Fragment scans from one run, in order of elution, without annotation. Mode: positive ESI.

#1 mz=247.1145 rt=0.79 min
247.1151 100
230.0828 14
214.1411 11
189.0672 10
211.1045 6
154.1211 5
207.7639 3

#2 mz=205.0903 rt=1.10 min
188.0698 100
189.0748 13
159.0944 9
146.0638 4
124.0390 3
170.0863 3

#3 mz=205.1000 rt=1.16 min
188.0696 100
189.0756 26
146.0621 9
144.0764 8
186.9586 6
128.9501 6
177.9516 5
145.0863 4
177.0117 4
203.2180 4

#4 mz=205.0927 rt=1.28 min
188.0708 100
146.0602 30
205.0962 20
189.0788 13
144.0818 8
159.0896 6
181.9434 4

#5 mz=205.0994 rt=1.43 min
188.0720 100
205.0968 24
146.0578 15
189.0722 9
118.0619 5
159.0900 4

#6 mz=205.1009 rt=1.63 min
188.0718 100
205.0975 31
189.0754 12
146.0582 4
159.0929 3

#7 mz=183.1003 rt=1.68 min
183.0974 100
159.9699 15
131.9776 9
177.9790 9
98.9727 7
167.1024 7
165.0872 6
86.9543 6
152.9522 5
113.9639 5
125.0287 5
126.0618 2

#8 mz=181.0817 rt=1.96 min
181.0834 100
159.9681 35
131.9770 21
113.9618 12
165.0926 10

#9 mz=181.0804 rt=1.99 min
181.0810 100
157.9687 14
138.0892 13
154.9909 12
141.9551 12
165.0942 10
159.9630 8
131.9680 6

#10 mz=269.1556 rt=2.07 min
269.1588 100
196.1041 24
139.0703 23
145.0852 15
229.2287 13
189.1156 12
119.0712 10
205.9647 4

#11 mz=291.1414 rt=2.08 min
291.1425 100
182.0815 9
139.0422 6
208.0750 4
136.0775 4
248.0330 4
275.2559 4
151.0345 3
263.0874 3
231.0599 3
84.9583 3
147.0384 3
247.1042 2
266.9332 2

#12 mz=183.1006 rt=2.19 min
183.1010 100
165.0948 18
123.0817 18
177.9785 17
141.9598 14
113.9666 13
159.9715 13
166.0952 10
123.0483 9
86.0973 9
114.9607 7
153.0479 7
97.9615 7
155.1058 6

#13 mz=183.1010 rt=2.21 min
183.1031 100
165.0917 45
159.9726 17
125.0592 16
83.0480 14
155.1091 13
115.9752 13
177.9821 11
156.1388 5

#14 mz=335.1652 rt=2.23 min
335.1669 100
138.0601 10
258.1247 7
130.1074 6
167.0694 6
137.0579 5
179.0686 5
182.9808 5
168.0692 5
252.0872 5
317.3011 4
237.1172 4
289.0178 4
216.1013 4

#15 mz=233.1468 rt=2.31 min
233.1479 100
191.0236 16
85.0382 16
217.1024 12
155.1095 11
125.0367 11
130.9891 8
145.0098 7
197.1343 5
211.0486 5

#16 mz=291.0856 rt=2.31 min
291.0887 100
123.0412 49
139.0408 42
249.0772 27
147.0428 23
207.0656 13
179.0686 11
180.0792 11
163.0343 11
124.0490 10
167.1088 10
153.0508 9
169.0527 9
245.0654 9

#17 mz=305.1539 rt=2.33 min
305.1571 100
137.0602 23
138.0619 12
285.1127 7
163.0634 7
303.0813 7
231.1292 6
251.1225 6
246.1321 6
238.9832 6
198.0656 5
276.2940 5
284.0288 5
287.1225 5

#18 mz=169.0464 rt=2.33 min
169.0487 100
141.0536 14
93.0341 10
148.0207 7
113.0895 6
109.0283 6
109.0635 6
154.0253 5
125.0579 4
141.1275 4

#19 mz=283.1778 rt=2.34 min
177.1169 100
267.1636 66
197.0824 47
229.1202 47
265.1554 44
86.0311 40
241.0139 37
281.1422 37
186.1040 32

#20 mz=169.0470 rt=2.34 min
169.0496 100
141.0553 19
93.0325 9
86.9566 8
111.0405 7
152.0733 7
142.0635 6
126.0304 6
130.0109 6
125.0587 4
93.0743 1

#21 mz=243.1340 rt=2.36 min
243.1301 100
132.1063 23
189.1355 22
149.0564 21
86.0989 20
233.0723 20
198.1310 19
209.0859 19
163.0430 17
178.0596 16
183.0948 16
155.0727 14
208.1669 14
165.0875 11

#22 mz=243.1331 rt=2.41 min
243.1311 100
197.1288 80
132.1047 65
205.0440 37
189.1288 25
165.1292 22
143.1087 20
207.1019 17
236.9542 15

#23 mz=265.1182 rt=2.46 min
265.1143 100
117.0954 14
159.0711 13
223.0960 13
128.0796 12
103.0481 11
249.1567 11
109.1017 10
176.0997 10
247.1003 9
207.1349 8

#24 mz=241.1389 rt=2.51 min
241.1427 100
197.1330 17
132.1013 14
225.1233 14
84.0454 10
126.0562 9
222.0805 7
124.0811 7
177.9758 7
155.0565 6
137.0568 5

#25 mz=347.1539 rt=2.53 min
311.1282 100
275.1027 48
211.0713 46
251.1055 39
181.0585 23
330.1315 20
183.0623 18
261.0922 18
286.1021 17
155.0673 17
331.1818 17
293.1276 16
151.0390 15
197.0902 15

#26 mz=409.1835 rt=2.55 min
409.1848 100
182.1114 10
106.0242 10
297.1031 10
407.1404 7
407.1823 7
191.0680 6
183.0681 6
179.0688 6
251.1312 6
359.2376 6
166.0590 6
221.0371 5
349.0485 5

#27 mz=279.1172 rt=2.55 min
279.1187 100
165.0529 18
80.9445 17
260.1560 15
225.1459 14
243.1380 14
277.1802 13
189.1278 13
243.1690 12
277.0953 10
143.1188 5
276.1707 4

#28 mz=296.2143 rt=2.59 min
296.2134 100
158.1140 42
279.1439 28
98.0967 26
257.2527 23
159.1182 22
249.1173 19
279.0249 18
161.9348 17
216.0972 17
239.2348 15
223.0958 14
150.0110 12
204.0359 11

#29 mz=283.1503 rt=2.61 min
283.1509 100
265.1424 43
247.1227 16
129.0555 13
97.1032 12
187.1244 12
235.1266 11
281.1440 11
115.0451 11
239.1454 10
193.0956 9
196.1427 8
103.0577 8
158.0485 7

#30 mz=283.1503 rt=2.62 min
283.1493 100
281.1515 10
267.1160 9
111.0832 8
225.2689 8
265.1331 8
109.0985 8
225.1114 8
247.0984 7
263.0995 7
187.1116 7
248.1559 7
91.0542 7
241.0096 7

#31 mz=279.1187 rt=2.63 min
279.1206 100
120.0808 18
166.0620 8
207.1353 5
205.0824 5
261.2500 5
263.1280 4
216.0229 4
243.1321 4
235.1388 4
204.0725 3
275.0950 3
203.0774 3
196.9792 3

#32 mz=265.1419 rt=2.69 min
265.1407 100
249.1128 19
193.0870 11
159.1088 10
189.0882 9
199.1103 9
229.1688 8
121.0641 8
229.1171 8
175.0769 7
186.0993 6
204.0840 6
194.0831 6
249.0909 5

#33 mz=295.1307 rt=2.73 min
295.1298 100
133.0512 44
110.0566 19
233.1170 18
120.0753 14
95.0246 14
209.0949 13
277.1090 13
293.1383 9
279.0808 7

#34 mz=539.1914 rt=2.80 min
539.1918 100
375.1058 29
281.1324 27
295.1533 22
380.0054 21
151.0363 21
203.1055 20
163.0715 20
297.1600 19
437.0876 19
245.9324 18
489.0653 18
361.1797 16
293.1254 16

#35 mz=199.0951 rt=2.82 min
199.0973 100
176.0186 41
83.0835 23
192.9784 19
176.9885 19
181.0835 19
163.1099 15
181.1192 14
107.0480 11
125.0561 4

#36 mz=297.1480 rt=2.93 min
279.1325 100
211.0733 70
233.1871 34
189.0501 34
257.2472 32
275.2559 32
165.0652 29
233.0804 28
129.0625 28
173.1047 28
225.0920 26
239.2483 24
123.0419 24
227.1256 24

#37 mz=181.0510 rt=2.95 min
181.0488 100
171.0610 20
97.0649 12
109.0963 10
176.9790 10
111.0507 4

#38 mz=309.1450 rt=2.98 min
309.1447 100
307.1639 20
102.0930 14
253.1264 12
199.1120 11
131.0558 11
291.1346 10
275.2028 10
155.1117 10
219.0293 9
251.1202 9
223.0631 9
263.0404 9
173.0968 8

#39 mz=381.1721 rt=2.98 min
381.1671 100
345.1472 60
363.1783 35
321.0981 26
121.0405 25
266.1458 21
125.0959 21
379.1687 21
167.0460 20
271.1160 18
340.0786 18
207.0895 18
287.0871 15
305.1258 13

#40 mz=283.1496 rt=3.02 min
283.1508 100
121.0300 19
225.1102 16
237.0281 13
265.0730 13
181.0514 12
281.1355 11
123.0466 11
226.1129 10
99.0499 10
247.0899 9
219.1671 8
138.0588 7
187.0308 7

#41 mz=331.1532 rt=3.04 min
287.1237 100
151.0766 88
313.1424 74
331.1492 57
267.0979 52
189.0884 39
227.1041 35
228.1021 30
137.0598 27
253.0853 27
288.1317 26
207.0956 25
225.0893 24
179.0732 22

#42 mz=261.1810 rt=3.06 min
261.1805 100
227.1611 64
169.1244 25
109.0980 13
226.1619 13
229.0164 13
232.0088 13
243.1216 11
151.1153 11
172.0609 10
161.0703 9
209.1734 9
207.1382 8
245.0780 8

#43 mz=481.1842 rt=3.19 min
137.0619 100
297.1100 44
433.1548 35
265.0781 23
279.1204 22
151.0395 21
285.1090 21
421.1641 20
286.1163 18
181.0466 18
237.0896 17
325.1086 16
341.1137 16
311.1432 13

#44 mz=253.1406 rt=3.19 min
253.1369 100
143.1168 12
235.1218 11
137.1287 11
223.1662 11
237.1120 10
167.0491 10
201.1288 10
209.0755 6

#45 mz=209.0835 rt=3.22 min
209.0798 100
163.1064 16
177.0513 15
191.0721 14
117.0328 14
192.0859 13
191.1442 13
121.0680 12
147.0412 11
100.0476 11
192.1498 9
153.0552 8
162.0094 8
178.0513 8

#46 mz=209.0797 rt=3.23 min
209.0787 100
192.0719 17
178.0575 11
191.0681 10
149.0561 10
178.0211 10
106.0465 8
191.1417 8
177.0572 7
148.0502 6
135.0410 6
107.0468 6
134.0374 5
166.0645 5

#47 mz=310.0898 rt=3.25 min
167.0660 100
237.0903 96
211.0749 79
308.1593 75
181.0693 75
165.1306 70
279.1150 66
225.0854 65
204.0752 62
273.0944 60
291.0969 60
266.0458 55
179.1082 53
171.1154 52

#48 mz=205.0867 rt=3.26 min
173.0610 100
205.0839 53
189.1095 35
190.0609 33
115.0527 28
161.0547 19
145.0631 19
174.0538 11
190.8504 6

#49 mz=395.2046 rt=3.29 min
395.1998 100
237.1066 19
212.1052 18
279.1345 17
137.0599 16
292.1641 16
161.0596 16
162.0712 16
227.1356 15
197.0831 15
179.0684 14
167.0686 14
165.0508 13
183.0620 13

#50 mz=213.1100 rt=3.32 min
213.1093 100
100.0470 20
93.0709 13
185.9208 13
167.1044 10
204.9755 10
129.1193 6

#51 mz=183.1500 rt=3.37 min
156.1379 100
183.1518 52
157.1425 39
97.9690 22
95.0371 17
100.0773 15
111.0406 12
113.9652 12
166.0880 12
165.0867 12
121.1002 11
100.8932 11
177.9812 10

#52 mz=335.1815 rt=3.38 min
335.1789 100
99.0440 15
175.9795 13
239.0229 9
277.0920 9
139.0374 8
319.2856 7
249.1064 6
175.0430 6
301.1692 6
333.1689 5
315.1948 3
281.0815 3
254.2044 3

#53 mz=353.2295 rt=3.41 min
353.2277 100
335.2224 23
351.2070 15
351.1729 13
115.0384 7
336.2239 6
237.1077 5
273.1960 5
109.0661 5
323.1173 5
223.1270 4
221.0418 4
334.1289 4
294.2887 3

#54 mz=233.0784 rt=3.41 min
233.0747 100
162.1028 15
214.0890 12
172.1394 8
175.1115 7
205.0129 5

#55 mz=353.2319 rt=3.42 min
353.2272 100
351.1769 20
351.2106 15
335.2124 11
229.1897 9
335.1911 9
244.9361 8
335.0806 7
337.0549 7
219.1750 7
306.1364 7
317.2067 6
351.1321 6
293.1660 6

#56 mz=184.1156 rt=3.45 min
184.1149 100
161.0972 68
156.1377 24
159.9662 21
181.1284 16
143.0900 12
179.1140 12
83.0852 9
163.1131 7
166.0957 7
174.0018 7
101.0431 5
167.1147 5
165.0835 3

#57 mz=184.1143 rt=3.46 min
184.1146 100
161.0983 79
159.9743 23
156.1387 23
167.1071 20
137.0610 15
125.0731 14
155.0293 14
107.0929 13
145.0973 13
177.9742 13
131.9705 12
115.0574 12
123.0478 12

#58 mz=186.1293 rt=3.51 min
186.1312 100
163.1151 81
181.1204 17
165.1152 12
154.0567 10
76.0296 10
139.0712 10
79.0231 8
109.0636 8
127.0276 5

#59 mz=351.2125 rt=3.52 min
351.2123 100
349.1674 10
333.2115 8
261.1494 4
129.0489 4
86.0949 4
227.1284 3
211.1700 3
255.1299 3
209.1141 3
231.1035 3
243.1680 2
193.1638 2
217.1595 2

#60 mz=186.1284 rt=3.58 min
163.1136 100
186.1313 54
181.1269 29
164.1262 16
165.0903 8
120.0233 7
130.0498 7
127.0935 6
163.8992 4

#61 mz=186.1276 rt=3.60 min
163.1139 100
186.1269 77
181.1232 64
145.1051 18
181.0198 13
109.0328 12
164.1185 12
95.0915 11
163.9424 10
127.0950 8
119.9501 6
182.1229 5

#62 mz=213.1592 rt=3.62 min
213.1610 100
162.0068 27
168.1077 15
186.1474 12
189.0099 11
169.0877 11
148.9748 11
202.0312 6
171.0671 4

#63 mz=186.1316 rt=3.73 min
163.1143 100
186.1298 77
181.1221 31
164.1128 13
99.0609 11
181.9468 10
145.1094 9
146.1070 9
141.0968 7
107.0530 7
108.0402 6
182.1361 4

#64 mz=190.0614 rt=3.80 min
190.0628 100
175.0492 22
167.9719 19
134.1003 14
174.0266 10

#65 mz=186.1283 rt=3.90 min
186.1309 100
163.1149 87
181.1261 53
127.0914 12
145.1059 10
164.1229 8
75.0236 6
181.1537 5
101.0405 5
181.0934 5
181.0490 4
182.1275 3

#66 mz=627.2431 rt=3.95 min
209.0812 100
191.0691 23
167.0680 15
181.0896 10
181.0495 9
263.0889 8
624.0316 7
419.1684 7
127.1126 6
385.1346 6
418.1582 6
177.0532 6
210.0812 6
123.0724 5

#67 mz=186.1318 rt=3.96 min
163.1132 100
186.1303 73
145.1012 39
181.1277 24
127.0923 16
164.1125 11
141.0902 8
144.0933 6
163.9302 3

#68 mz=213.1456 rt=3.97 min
213.1440 100
197.0877 20
201.0994 18
162.0033 14
149.9883 11
177.1289 10
142.0254 10
144.0016 9
125.1053 8
192.0175 3

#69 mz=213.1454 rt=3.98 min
213.1457 100
165.0804 13
176.1611 11
99.0423 10
135.1146 8
185.1416 7
125.9800 5

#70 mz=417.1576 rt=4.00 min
191.0721 100
181.0494 45
219.1004 40
415.1585 33
170.0923 31
400.1478 31
192.0728 30
347.1837 29
155.0686 28
359.1421 28
325.0648 28
168.0751 27
207.1440 27
326.0796 27

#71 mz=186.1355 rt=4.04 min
163.1141 100
186.1319 40
181.1253 29
145.1053 14
124.1263 6
127.0893 5
119.0445 5
167.1053 5
162.9674 4
177.1325 4
168.1082 4
164.1081 4
163.9636 4
182.1308 4

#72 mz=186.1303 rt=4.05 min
163.1145 100
186.1307 54
181.1261 18
127.0906 13
164.1137 11
182.1264 10
145.0994 6
112.9745 5
162.9743 4
83.0857 4
79.0209 4
93.0358 4
150.1627 4
163.0927 3

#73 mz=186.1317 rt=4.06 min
163.1141 100
186.1305 65
181.1224 35
145.1014 12
127.0920 10
164.1176 9
182.1300 8
123.0791 4

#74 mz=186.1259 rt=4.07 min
163.1150 100
181.1249 58
145.1063 14
164.1133 8
121.0662 5
165.1109 5
83.0850 4
120.0482 4
149.0562 4
135.0845 4
107.0555 3

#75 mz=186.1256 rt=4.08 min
163.1154 100
181.1231 25
164.1174 14
182.1216 7
145.1016 6
127.0928 6
95.0185 5
89.0403 5
167.1494 4
99.0659 3

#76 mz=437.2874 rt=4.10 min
437.2892 100
435.2719 23
435.2352 18
435.1952 7
325.0766 7
244.1233 6
149.1304 6
209.0787 6
281.1488 6
182.1015 5
279.0653 5
418.2346 5
193.0827 5
179.1028 5

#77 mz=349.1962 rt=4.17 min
349.1983 100
286.1126 8
251.1399 8
135.1202 7
347.2878 6
347.1843 6
252.1374 6
119.0851 6
154.1335 6
331.1804 5
195.0940 5
243.1759 5
295.2249 5
101.0562 4

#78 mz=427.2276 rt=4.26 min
377.2712 100
295.1919 76
196.1055 65
297.1328 65
367.1714 65
393.2700 63
219.1039 62
189.0909 61
225.1117 61
314.1145 60
320.0974 54
399.1923 47
407.2866 47
211.0938 45

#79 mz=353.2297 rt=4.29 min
353.2263 100
351.2120 18
203.1089 11
299.1942 11
198.0838 11
306.1575 11
153.0860 10
207.1240 10
181.1166 10
309.1827 10
127.0748 9
205.1311 9
318.1605 9
293.1652 8

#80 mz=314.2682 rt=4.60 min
278.2478 100
277.2095 37
297.2567 35
285.1837 33
296.2523 29
179.1041 27
176.0234 25
248.2353 24
193.1230 24
193.0633 21
195.1741 21
228.1190 20
235.2125 20
296.2303 18

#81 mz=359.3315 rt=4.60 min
240.2322 100
241.2340 26
283.1789 6
120.1021 5
102.0904 4
183.1741 3
242.2437 3
119.0475 3
357.1314 3
227.0594 3

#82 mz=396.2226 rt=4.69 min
396.2191 100
127.0826 15
348.1996 15
211.1259 12
173.1279 11
378.2080 11
179.0101 9
380.2469 8
206.0224 8
193.0174 7
197.1519 7
163.1135 7
360.2747 7
378.2674 7

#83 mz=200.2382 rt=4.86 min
200.2347 100
155.1087 14
181.0548 14
165.0546 12
195.0220 6

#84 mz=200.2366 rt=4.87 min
200.2340 100
199.9940 13
200.1121 6
199.1112 5

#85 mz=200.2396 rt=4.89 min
200.2358 100
140.0694 11
181.9684 7
181.1927 6

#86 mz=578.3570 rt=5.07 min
543.3124 100
561.3328 45
213.1108 37
525.3069 31
373.2323 31
369.2271 29
227.1311 27
245.1391 27
401.2133 25
171.0962 24
161.1355 24
416.2344 24
576.3144 23
129.0947 22

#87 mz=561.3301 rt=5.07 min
543.3141 100
373.2224 70
561.3378 68
525.3102 63
227.1253 50
189.1122 48
401.2159 41
544.3184 41
355.2067 40
387.2392 39
369.2294 28
415.2263 28
374.2204 24
171.1043 22

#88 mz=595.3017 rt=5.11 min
593.3347 100
409.2263 61
377.2235 46
209.0764 39
175.0795 37
197.1520 37
592.3484 37
320.1913 32
592.4135 32
209.1095 32
321.1450 32
415.3104 31
448.1932 29
522.3497 29

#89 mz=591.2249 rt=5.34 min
247.0590 100
137.0603 55
327.1591 38
248.0626 29
397.2301 20
591.2190 20
205.0443 19
203.1109 18
227.1277 18
177.0907 15
189.0941 15
193.1299 14
171.0794 13
95.0842 12

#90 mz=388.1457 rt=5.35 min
365.1303 100
119.0516 70
267.1159 51
275.1479 49
369.2302 41
383.1413 40
239.1270 31
233.0936 21
247.0868 20
207.0981 19
347.1215 19
238.2870 18
89.0808 18
366.1385 17

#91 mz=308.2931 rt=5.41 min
308.2946 100
95.0827 11
119.0478 7
289.1773 6
278.2771 6
99.9848 5
261.1870 5
187.0368 5
147.1135 5
306.1985 5
207.1436 4
273.1895 4
266.2072 4
173.0852 4

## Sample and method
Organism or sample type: Homo sapiens
Mass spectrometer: maXis
Study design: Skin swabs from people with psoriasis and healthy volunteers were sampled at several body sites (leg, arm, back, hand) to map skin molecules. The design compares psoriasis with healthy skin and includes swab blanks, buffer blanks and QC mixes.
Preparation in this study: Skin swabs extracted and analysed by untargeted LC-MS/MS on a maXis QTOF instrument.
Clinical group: healthy
Material: skin swab
Data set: Skin psoriasis molecular cartography study - full data - Subject 1-22
MassIVE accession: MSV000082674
